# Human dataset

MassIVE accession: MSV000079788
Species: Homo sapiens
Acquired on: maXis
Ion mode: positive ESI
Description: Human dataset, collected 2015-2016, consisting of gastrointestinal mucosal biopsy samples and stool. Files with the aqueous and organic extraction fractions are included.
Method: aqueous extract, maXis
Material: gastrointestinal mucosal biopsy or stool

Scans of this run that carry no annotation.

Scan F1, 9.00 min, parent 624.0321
m/e	intensity
477.988	4
540.005	11
558.015	5
622.029	100

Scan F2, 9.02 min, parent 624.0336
m/e	intensity
477.988	5
540.005	12
558.018	4
622.029	100

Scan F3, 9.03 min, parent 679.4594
m/e	intensity
62.949	5
97.097	5
102.068	5
113.061	7
124.080	8
133.085	13
137.068	5
139.052	5
146.094	9
160.042	5
175.090	5
177.108	9
184.071	8
187.103	5
221.111	5
259.169	5
392.171	5
419.493	5
485.263	14
489.103	5
495.214	5
496.365	5
503.726	5
504.343	6
522.357	6
544.324	13
545.344	6
679.458	100

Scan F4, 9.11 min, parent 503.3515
m/e	intensity
81.927	3
98.985	3
104.107	13
159.010	3
173.017	3
181.028	3
184.071	5
207.055	3
208.946	3
228.935	3
240.097	4
256.068	4
280.293	3
295.148	3
313.269	6
334.312	3
354.741	3
365.306	5
366.328	3
369.191	3
381.191	3
390.696	3
443.253	3
445.278	5
459.235	5
462.350	3
501.341	4
503.355	100

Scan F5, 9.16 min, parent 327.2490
m/e	intensity
107.049	9
124.081	10
125.098	10
135.117	9
143.082	10
145.106	8
146.104	8
150.946	9
151.154	8
155.083	9
159.117	9
165.073	8
173.132	9
177.066	25
178.077	19
179.080	9
195.080	15
204.098	10
205.070	17
207.039	8
226.248	10
233.069	12
243.872	8
245.156	8
266.199	8
310.305	9
311.325	9
327.249	100

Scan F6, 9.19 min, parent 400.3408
m/e	intensity
92.070	11
99.991	11
115.963	23
117.959	13
131.975	10
133.968	10
135.122	17
135.969	10
137.133	11
142.942	10
144.103	24
149.983	16
151.151	10
166.211	11
184.074	10
199.073	10
207.982	10
231.006	10
247.941	12
275.166	10
281.109	11
287.983	10
289.117	12
316.987	10
339.224	10
341.269	30
352.894	11
400.340	100

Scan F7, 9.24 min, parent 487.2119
m/e	intensity
98.978	18
98.993	24
136.928	30
150.946	47
154.983	15
168.957	36
186.966	36
190.972	19
192.957	19
204.978	20
206.973	33
224.982	35
242.995	34
313.270	62
314.274	16
319.191	61
320.190	25
337.204	100
364.083	17
365.146	19
371.957	15
419.175	26
431.215	16
437.186	24
455.181	51
469.197	21
473.196	47
487.217	28

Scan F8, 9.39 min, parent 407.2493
m/e	intensity
94.988	3
105.069	4
112.998	72
139.010	4
142.063	3
169.023	100
170.025	13
316.152	4

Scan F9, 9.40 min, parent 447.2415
m/e	intensity
95.084	9
109.100	6
112.998	66
119.082	4
121.097	5
133.098	5
134.981	15
137.130	4
147.113	6
149.132	8
151.147	4
155.140	4
161.134	4
169.024	100
170.026	7
175.144	5
187.034	15
209.019	6
245.222	9
263.232	8
313.269	36
319.256	6
335.251	4
337.269	79
338.273	18
353.267	4
429.230	4
447.242	24

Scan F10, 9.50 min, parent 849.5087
m/e	intensity
112.998	6
169.023	85
170.026	3
187.033	8
239.231	4
313.268	100
314.272	22
407.247	27
408.250	7

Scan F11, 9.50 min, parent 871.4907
m/e	intensity
134.980	5
169.022	10
313.268	14
314.272	3
337.267	6
407.246	5
447.240	100
448.242	23
449.248	6

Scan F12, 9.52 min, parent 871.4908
m/e	intensity
134.980	7
169.024	8
313.269	14
337.269	6
447.241	100
448.243	21
449.251	4

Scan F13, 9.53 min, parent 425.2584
m/e	intensity
95.083	4
109.099	3
112.998	52
169.024	85
170.025	4
187.034	7
257.242	4
313.268	100
314.272	19

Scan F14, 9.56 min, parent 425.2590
m/e	intensity
95.084	4
109.100	4
112.998	70
123.115	3
169.023	79
170.026	5
187.035	10
239.232	4
257.244	4
313.268	100
314.272	20

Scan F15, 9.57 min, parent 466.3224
m/e	intensity
155.010	7
294.310	100
295.314	22
312.321	26
313.322	5
392.286	8
448.310	7
449.314	3
463.301	4
466.320	12

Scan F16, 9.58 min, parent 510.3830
m/e	intensity
96.092	8
98.983	13
104.106	100
105.108	7
125.003	13
150.944	24
155.006	24
168.959	25
181.025	7
184.070	73
184.111	8
204.975	11
206.968	12
214.939	7
292.293	9
337.267	17
338.265	16
338.301	25
339.284	23
340.285	8
390.864	8
407.185	9
463.203	9
467.213	17
507.320	28
508.318	10
508.381	7
510.386	89

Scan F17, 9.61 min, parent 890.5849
m/e	intensity
142.024	4
155.010	4
198.052	5
294.315	26
295.318	7
312.325	24
313.275	7
313.329	5
336.971	5
339.294	5
392.290	11
423.282	5
447.253	4
448.315	13
449.316	6
466.327	100
467.331	35
468.326	3
468.339	4
469.226	11
557.185	4
575.216	4
856.443	3
887.472	5
888.479	4

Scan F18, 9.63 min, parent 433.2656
m/e	intensity
94.985	3
95.084	4
103.045	3
109.098	6
112.998	62
121.100	9
135.115	8
140.996	4
151.013	4
157.074	3
159.980	3
169.023	100
170.030	6
179.176	3
184.880	3
247.238	6
263.227	4
265.250	6
272.213	4
273.076	3
301.130	4
328.020	4
362.215	3
405.813	4
406.955	3
415.293	3
430.319	8
431.320	10

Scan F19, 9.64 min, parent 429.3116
m/e	intensity
95.082	2
98.986	3
112.999	21
121.101	2
121.964	2
123.119	3
125.116	3
135.116	2
139.014	4
139.110	3
145.021	2
147.963	2
169.024	14
170.025	4
171.027	5
187.035	4
228.055	2
241.244	2
249.844	2
313.113	3
313.267	6
314.274	4
315.271	15
343.216	2
357.246	2
368.885	2
426.216	2
429.313	100

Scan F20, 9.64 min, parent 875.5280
m/e	intensity
112.999	10
169.024	100
170.027	11
187.035	12
240.234	3
265.248	4
313.270	59
314.274	13
337.270	4
339.284	88
340.287	20
407.250	21
408.249	5
433.266	14
434.270	5
447.245	20
448.245	8
572.361	3

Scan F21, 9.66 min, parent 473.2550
m/e	intensity
91.105	3
107.082	5
111.112	5
112.995	3
123.112	3
134.979	33
135.113	4
145.096	3
152.989	4
163.146	5
169.021	4
176.991	6
191.004	3
209.014	12
247.235	6
265.247	3
294.316	4
339.282	72
340.287	13
341.345	3
361.264	4
363.277	4
379.273	10
441.228	4
442.237	3
455.244	4
471.241	3
473.254	100

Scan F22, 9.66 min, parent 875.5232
m/e	intensity
112.997	13
139.109	3
169.023	100
170.026	6
187.034	9
313.267	54
314.270	14
339.283	70
340.285	16
407.247	25
408.254	3
433.263	13
434.266	6
447.236	18
448.242	10
449.240	3

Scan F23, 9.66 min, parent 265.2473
m/e	intensity
91.052	13
95.082	12
116.056	14
118.918	42
121.099	23
125.100	19
135.116	14
136.928	23
139.112	14
149.016	16
150.943	100
154.937	25
165.157	15
168.953	76
176.949	14
177.082	14
180.928	12
186.965	58
190.959	23
191.172	15
199.024	14
202.910	15
204.973	22
205.053	15
206.973	14
207.136	13
220.900	14
247.157	12

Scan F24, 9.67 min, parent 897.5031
m/e	intensity
112.997	6
134.979	12
169.023	45
187.032	4
265.247	4
313.265	7
337.267	6
339.282	66
340.288	6
433.264	12
447.239	89
448.243	20
471.238	5
473.255	100
474.255	30

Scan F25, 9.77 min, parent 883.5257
m/e	intensity
112.998	10
169.022	100
170.025	6
213.082	4
247.234	3
265.248	5
283.257	4
339.281	19
340.286	8
433.261	35
434.263	6
435.258	4
473.253	32
474.255	4
489.223	4
495.230	4

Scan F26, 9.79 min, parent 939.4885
m/e	intensity
133.081	19
177.109	12
206.967	13
224.977	12
242.992	17
309.271	12
339.283	54
340.285	17
341.318	14
354.990	13
457.194	15
471.202	18
473.257	11
475.207	30
487.205	15
489.222	100
489.294	16
490.228	22
492.335	18
493.218	13
507.227	16
601.213	15
625.204	11
657.240	12
675.254	17
908.462	15
921.481	14
939.485	80

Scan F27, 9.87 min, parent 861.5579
m/e	intensity
94.991	7
112.999	28
125.129	5
129.104	4
137.093	5
144.077	7
169.025	100
170.028	5
171.028	5
187.038	10
209.022	5
221.225	5
265.252	15
299.290	13
300.307	5
309.276	13
310.281	10
337.271	5
339.288	83
340.292	20
341.289	4
341.328	5
409.271	6
411.286	27
412.288	5
433.270	19
434.272	9
473.263	13

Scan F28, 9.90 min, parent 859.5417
m/e	intensity
113.000	21
125.095	4
169.025	100
170.030	4
187.036	6
297.279	3
299.290	7
300.299	4
309.277	4
313.269	5
339.288	48
340.291	12
341.297	3
409.272	5
411.285	9
412.290	3
433.268	20
434.276	5
447.245	4
559.290	10
560.284	7

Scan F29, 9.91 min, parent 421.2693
m/e	intensity
98.982	10
112.999	46
114.005	9
135.113	10
139.014	12
144.090	11
150.944	9
155.008	23
169.026	100
169.989	10
170.028	9
171.030	8
172.938	9
176.150	9
186.928	15
187.043	11
204.999	9
238.955	8
269.944	9
276.106	10
313.209	10
313.276	11
331.960	9
353.103	9
373.223	8
383.177	8
419.214	8
419.269	23

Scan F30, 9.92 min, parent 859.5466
m/e	intensity
95.086	5
112.999	26
153.131	3
169.027	100
170.029	10
187.038	6
265.252	3
297.280	4
299.295	6
309.282	4
339.290	63
340.292	15
407.250	5
409.272	11
410.281	4
411.288	12
433.272	18
434.276	6
447.249	6
448.252	4
473.271	3
559.291	16
560.293	5
561.283	4

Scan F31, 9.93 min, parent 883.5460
m/e	intensity
113.000	6
133.085	3
134.981	6
169.027	55
170.028	3
176.995	3
265.252	3
309.278	9
339.291	13
340.297	6
431.258	5
433.270	18
434.272	8
447.247	3
473.266	100
474.269	26
475.273	4

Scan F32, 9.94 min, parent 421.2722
m/e	intensity
95.084	11
98.985	17
108.050	12
113.002	74
113.059	10
129.053	10
136.104	10
145.014	10
154.129	11
154.967	12
155.009	21
169.026	100
170.034	12
187.036	18
189.017	10
199.012	10
243.985	10
244.023	10
265.259	11
271.199	10
288.096	10
313.274	42
332.143	11
336.268	10
341.261	11
375.251	10
376.335	11
419.276	18

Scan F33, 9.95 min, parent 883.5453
m/e	intensity
113.002	7
134.981	7
169.026	40
187.038	3
225.104	3
265.256	4
339.291	16
340.296	3
361.275	3
431.255	10
432.254	4
433.271	17
435.258	4
441.240	4
473.265	100
474.268	34
475.276	6
489.234	3

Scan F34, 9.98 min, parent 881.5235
m/e	intensity
112.998	4
134.981	7
169.025	33
187.143	4
339.287	11
341.290	3
427.212	3
431.252	8
432.262	5
433.268	14
434.268	6
473.262	100
474.266	25
475.264	4

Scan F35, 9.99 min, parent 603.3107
m/e	intensity
102.066	14
124.083	20
125.138	8
131.054	9
133.084	15
139.853	8
168.105	9
168.961	10
207.781	8
214.100	8
266.137	8
289.865	8
302.147	9
302.985	8
309.280	12
322.243	9
325.213	8
337.100	12
341.301	14
345.853	8
349.179	10
432.717	9
457.193	10
471.219	11
475.216	8
538.303	8
589.934	10
603.313	100

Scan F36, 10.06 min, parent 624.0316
m/e	intensity
393.969	3
455.986	3
475.992	3
477.987	5
540.005	12
558.016	4
622.029	100

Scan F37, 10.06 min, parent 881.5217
m/e	intensity
113.001	8
134.983	7
169.025	22
177.111	5
178.222	3
233.127	3
265.249	6
327.290	3
339.290	5
340.293	11
365.303	5
366.199	3
393.305	3
413.154	3
431.248	6
432.247	4
433.271	9
434.266	5
447.246	4
461.419	4
471.242	4
473.261	100
474.268	24
475.265	6
585.241	4
644.005	4
823.520	3
857.162	3

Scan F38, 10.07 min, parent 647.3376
m/e	intensity
102.074	8
122.064	7
137.049	7
155.097	9
159.070	8
163.010	7
166.088	7
174.059	8
179.144	8
183.962	7
184.071	57
184.107	7
188.105	8
199.108	7
299.931	7
311.294	11
312.336	7
321.237	9
322.250	9
350.263	10
373.235	7
402.185	8
422.062	7
457.393	8
509.259	9
521.107	7
527.384	11
647.336	100

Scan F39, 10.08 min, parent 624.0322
m/e	intensity
393.970	3
477.988	5
540.004	14
558.014	4
622.029	100

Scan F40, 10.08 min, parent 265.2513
m/e	intensity
92.991	12
103.987	9
118.920	33
122.911	11
136.120	13
139.999	10
141.057	12
150.945	100
153.037	11
154.942	26
155.089	12
168.958	39
172.950	10
174.986	10
176.964	9
186.966	42
188.923	9
190.959	11
190.981	9
194.081	10
195.073	9
196.988	10
201.870	9
224.986	15
228.978	10
233.113	9
242.991	15
247.105	14

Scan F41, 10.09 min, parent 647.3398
m/e	intensity
124.078	7
125.000	7
133.085	22
134.979	7
155.099	7
166.090	11
168.100	8
174.072	7
181.161	8
184.072	52
190.114	8
279.814	7
283.270	9
292.912	7
297.274	8
303.134	7
309.280	11
315.110	7
337.254	7
338.215	7
341.204	9
350.267	8
366.964	7
437.186	12
460.218	9
565.403	10
588.362	7
647.338	100

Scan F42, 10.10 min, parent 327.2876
m/e	intensity
107.082	5
121.104	4
133.100	3
135.120	3
141.130	4
147.120	3
148.119	4
157.014	3
159.941	4
164.850	4
165.111	3
175.112	4
184.205	9
186.221	100
187.108	4
187.224	16
188.229	10
190.240	3
211.207	3
215.187	4
226.220	4
238.053	3
255.868	3
282.276	4
316.813	4
322.921	4
325.276	3

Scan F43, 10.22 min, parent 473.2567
m/e	intensity
95.096	5
97.065	7
109.098	12
112.998	5
115.034	5
134.980	18
135.115	8
147.112	5
150.943	11
150.974	5
169.024	10
176.988	8
179.033	5
195.010	5
204.971	6
209.017	19
221.086	5
331.902	7
339.285	49
340.289	10
355.164	8
356.180	5
379.277	16
380.277	9
383.091	5
442.237	5
471.332	6
473.256	100

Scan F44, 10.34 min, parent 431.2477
m/e	intensity
94.985	4
95.083	9
105.067	4
109.099	8
111.902	4
112.999	92
121.099	5
121.115	5
131.007	5
139.017	5
139.037	6
149.133	5
151.073	5
159.116	4
160.962	4
169.023	100
176.948	4
191.006	9
195.107	5
205.063	5
247.233	4
255.169	4
257.024	5
263.237	5
264.092	5
339.285	6
429.361	5
431.251	22

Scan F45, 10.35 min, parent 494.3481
m/e	intensity
124.937	6
155.009	7
155.934	5
156.958	15
168.953	16
169.018	14
175.977	4
184.068	14
196.020	4
199.941	5
207.018	4
251.140	5
253.066	5
322.337	100
323.341	30
324.342	4
339.997	4
340.348	29
341.352	5
413.313	11
414.312	7
420.313	7
421.323	6
463.213	5
465.219	6
476.334	12
491.281	8
494.350	11

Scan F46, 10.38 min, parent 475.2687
m/e	intensity
107.080	5
109.099	4
112.998	5
134.979	41
136.982	6
139.109	4
163.142	5
168.952	7
169.021	7
176.987	7
187.029	6
209.014	15
251.261	3
285.276	5
305.278	3
310.881	4
339.278	8
340.285	5
341.297	61
342.300	20
365.295	10
381.288	10
443.240	4
443.250	5
447.211	5
457.256	4
473.250	30
475.268	100

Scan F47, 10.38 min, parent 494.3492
m/e	intensity
113.000	12
124.099	8
124.932	12
142.024	7
150.943	14
155.006	11
156.026	8
156.958	8
156.996	9
169.026	26
184.067	33
201.129	8
206.967	11
285.107	7
313.240	8
322.340	100
323.341	51
340.352	20
365.287	7
413.310	13
414.325	8
420.312	8
463.214	13
465.224	17
466.145	9
476.343	10
477.000	8
492.288	11

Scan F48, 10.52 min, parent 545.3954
m/e	intensity
111.046	6
114.089	5
139.110	5
161.129	5
165.125	5
177.110	5
184.926	7
218.956	5
239.958	7
240.951	14
241.881	5
244.945	5
257.968	5
258.963	11
268.986	6
278.928	5
282.919	5
283.262	6
311.284	9
325.893	5
335.184	6
341.689	5
402.987	5
477.340	5
494.011	8
500.661	6
508.241	5
545.396	100

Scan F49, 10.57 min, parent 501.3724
m/e	intensity
117.957	5
133.101	5
136.062	5
144.074	5
155.032	5
180.023	6
184.070	5
220.943	5
247.005	5
248.945	5
261.186	5
274.319	5
303.179	5
306.246	5
307.176	4
315.190	4
331.243	4
341.230	5
341.300	5
367.323	5
433.183	5
445.261	4
466.241	6
480.193	4
498.273	5
499.274	5
499.372	6
501.375	100

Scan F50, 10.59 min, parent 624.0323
m/e	intensity
475.993	3
477.987	5
540.005	11
558.014	4
622.029	100

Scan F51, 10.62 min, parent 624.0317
m/e	intensity
393.969	3
475.991	3
477.988	5
540.004	13
558.015	4
622.029	100
